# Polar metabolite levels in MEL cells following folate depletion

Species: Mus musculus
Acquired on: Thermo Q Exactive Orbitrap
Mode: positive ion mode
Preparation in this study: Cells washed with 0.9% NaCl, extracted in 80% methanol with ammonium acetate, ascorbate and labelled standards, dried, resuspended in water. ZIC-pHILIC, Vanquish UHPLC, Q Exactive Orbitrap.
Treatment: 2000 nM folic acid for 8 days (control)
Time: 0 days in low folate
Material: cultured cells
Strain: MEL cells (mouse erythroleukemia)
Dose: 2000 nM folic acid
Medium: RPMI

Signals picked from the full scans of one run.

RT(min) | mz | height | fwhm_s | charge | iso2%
3.17 | 246.170 | 2.2e5 | 23 | - | -
3.17 | 171.185 | 1.2e5 | 73 | - | -
3.17 | 357.059 | 7.6e4 | 13 | - | -
3.20 | 203.139 | 1.3e5 | 32 | - | -
3.20 | 120.065 | 6.3e4 | 13 | - | -
3.20 | 319.128 | 1.5e5 | 18 | 1 | -
3.22 | 148.097 | 4.1e5 | 18 | - | -
3.22 | 257.153 | 9.3e4 | 25 | - | -
3.22 | 250.093 | 7.9e4 | 13 | - | -
3.22 | 184.097 | 6.6e4 | 25 | - | -
3.22 | 211.200 | 5.8e4 | 12 | - | -
3.22 | 240.180 | 5.7e4 | 28 | - | -
3.22 | 261.217 | 5.9e4 | 16 | - | -
3.24 | 233.186 | 5.1e5 | 25 | - | -
3.24 | 144.066 | 3.0e5 | 21 | - | -
3.24 | 188.092 | 8.6e4 | 23 | - | -
3.24 | 182.081 | 7.8e4 | 16 | - | -
3.27 | 161.092 | 6.0e5 | 21 | - | -
3.27 | 239.175 | 1.5e5 | 22 | - | -
3.27 | 244.154 | 6.7e4 | 10 | - | -
3.27 | 155.118 | 5.5e4 | 28 | - | -
3.29 | 148.043 | 3.3e5 | 22 | - | -
3.29 | 164.067 | 2.3e5 | 22 | - | -
3.29 | 139.018 | 1.7e5 | 21 | - | -
3.29 | 270.154 | 1.7e5 | 25 | - | -
3.29 | 253.128 | 1.0e5 | 25 | - | -
3.29 | 298.186 | 1.0e5 | 32 | - | -
3.29 | 184.075 | 5.9e4 | 9 | - | -
3.29 | 259.128 | 5.2e4 | 13 | - | -
3.32 | 182.077 | 2.8e5 | 13 | - | -
3.32 | 161.050 | 1.1e5 | 18 | - | -
3.32 | 198.055 | 1.1e5 | 12 | - | -
3.32 | 179.061 | 9.0e4 | 9 | - | -
3.32 | 119.081 | 7.1e4 | 12 | - | -
3.32 | 200.088 | 6.7e4 | 6 | - | -
3.34 | 216.196 | 5.3e4 | 12 | - | -
3.35 | 263.139 | 5.3e4 | 34 | - | -
3.37 | 141.051 | 2.1e5 | 16 | - | -
3.37 | 157.028 | 1.6e5 | 12 | - | -
3.37 | 199.049 | 7.4e4 | 24 | - | -
